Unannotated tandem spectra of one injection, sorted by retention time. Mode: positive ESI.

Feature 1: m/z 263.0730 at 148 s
m/z (Th): 148.0396,200.0722,130.0311,182.0591,174.0586,182.0471,138.0573,164.1112,200.0393,175.0674,174.0515,133.0770,147.0435,149.0277
Intensity: 100.0,88.8,85.1,73.7,58.4,33.7,31.0,29.9,29.8,28.6,27.6,26.8,26.8,24.1

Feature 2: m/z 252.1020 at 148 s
m/z (Th): 111.0567,109.0409,82.0282,112.1159,149.0323,97.0378,149.0220,109.0512,170.0883,110.0518,153.0668,112.1100,163.1233,163.1298
Intensity: 100.0,77.3,47.9,47.6,31.8,29.2,27.3,23.8,22.9,22.8,20.2,20.0,19.1,17.9

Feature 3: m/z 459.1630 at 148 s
m/z (Th): 203.0805,120.0833,177.0976,177.1071,132.0776,349.1886,188.1158,215.1067,232.0993,160.0756,158.0580,186.0597,428.0845,152.1227
Intensity: 100.0,80.6,66.0,36.6,27.2,20.3,20.1,18.4,17.6,17.4,17.1,16.9,14.4,14.1

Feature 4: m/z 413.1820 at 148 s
m/z (Th): 251.1516,395.2029,352.1995,136.0646,294.1534,112.1124,294.1660,396.2043,233.1367,352.1889,395.2197,193.1397,162.0401,145.0599
Intensity: 100.0,66.8,63.8,48.0,46.2,43.4,40.8,33.7,27.0,26.1,25.7,25.7,22.4,21.2

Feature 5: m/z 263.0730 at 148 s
m/z (Th): 148.0401,200.0737,130.0252,182.0493,182.0633,174.0561,138.0574,130.0319,148.0769,167.0868,70.0649,164.0364,246.1211,107.0546
Intensity: 100.0,91.6,66.9,63.7,55.7,41.2,37.7,35.2,31.2,29.2,29.0,28.4,25.7,25.4

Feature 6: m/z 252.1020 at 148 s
m/z (Th): 111.0566,109.0394,120.0838,149.0247,112.1128,82.0315,98.0970,160.1138,171.0784,107.0561,146.0987,162.1302,163.1248,126.0707
Intensity: 100.0,49.9,46.3,39.7,39.5,35.5,23.1,19.9,19.7,18.1,16.3,16.1,14.5,14.3

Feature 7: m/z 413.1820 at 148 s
m/z (Th): 251.1510,395.2097,294.1533,162.0427,136.0644,352.2007,136.0574,395.1873,294.1703,252.1568,281.0944,136.0750,233.1440,182.0818
Intensity: 100.0,74.3,51.4,48.5,35.0,32.0,29.3,22.0,19.3,17.1,17.1,15.7,15.6,15.2

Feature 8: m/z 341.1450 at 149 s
m/z (Th): 147.0772,130.0505,144.0682,144.0610,112.1113,98.0598,130.0582,189.0867,102.0539,181.1583,111.0876,150.0970,135.0627,189.1027
Intensity: 100.0,39.9,36.5,18.8,14.6,14.1,9.7,7.8,6.5,4.0,4.0,3.9,3.7,3.7

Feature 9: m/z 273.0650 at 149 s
m/z (Th): 176.1455,112.1112,94.0660,112.1176,128.1460,176.1574,163.0735,114.0951,91.0531,99.0468,95.0482,98.0999,169.0522,135.0852
Intensity: 100.0,55.4,33.1,32.9,27.8,27.6,19.8,19.6,18.3,17.9,17.1,17.1,16.5,15.7

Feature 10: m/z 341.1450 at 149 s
m/z (Th): 147.0768,144.0661,130.0513,112.1126,98.0656,98.0582,114.0557,189.0854,72.0452,207.0764,145.0618,102.0530,258.1155,112.1210
Intensity: 100.0,48.9,41.9,15.9,12.7,9.5,8.7,4.5,4.3,4.0,3.8,3.7,3.5,3.0

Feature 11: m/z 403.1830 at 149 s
m/z (Th): 206.1306,177.1002,242.1523,343.1946,160.0718,118.0618,112.1119,253.1526,386.1900,118.0711,242.0996,181.1244,120.0801,385.2005
Intensity: 100.0,90.8,57.5,50.8,44.8,44.1,42.6,41.1,31.7,30.0,29.5,29.2,27.1,26.8

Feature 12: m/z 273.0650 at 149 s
m/z (Th): 112.1134,176.1479,112.1081,114.0943,94.0649,112.0792,169.0515,156.0620,160.0394,126.0651,174.1022,154.1232,180.0983,161.0417
Intensity: 100.0,42.6,31.2,23.5,20.2,20.1,17.7,15.9,15.9,15.6,15.5,14.9,14.9,14.7

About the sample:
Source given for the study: cover crops
Preparation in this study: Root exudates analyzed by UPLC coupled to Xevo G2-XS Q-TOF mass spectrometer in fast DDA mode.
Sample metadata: material: root exudate
Dataset: CoverCrop RootExudates LCMS/MS DDA
Accession: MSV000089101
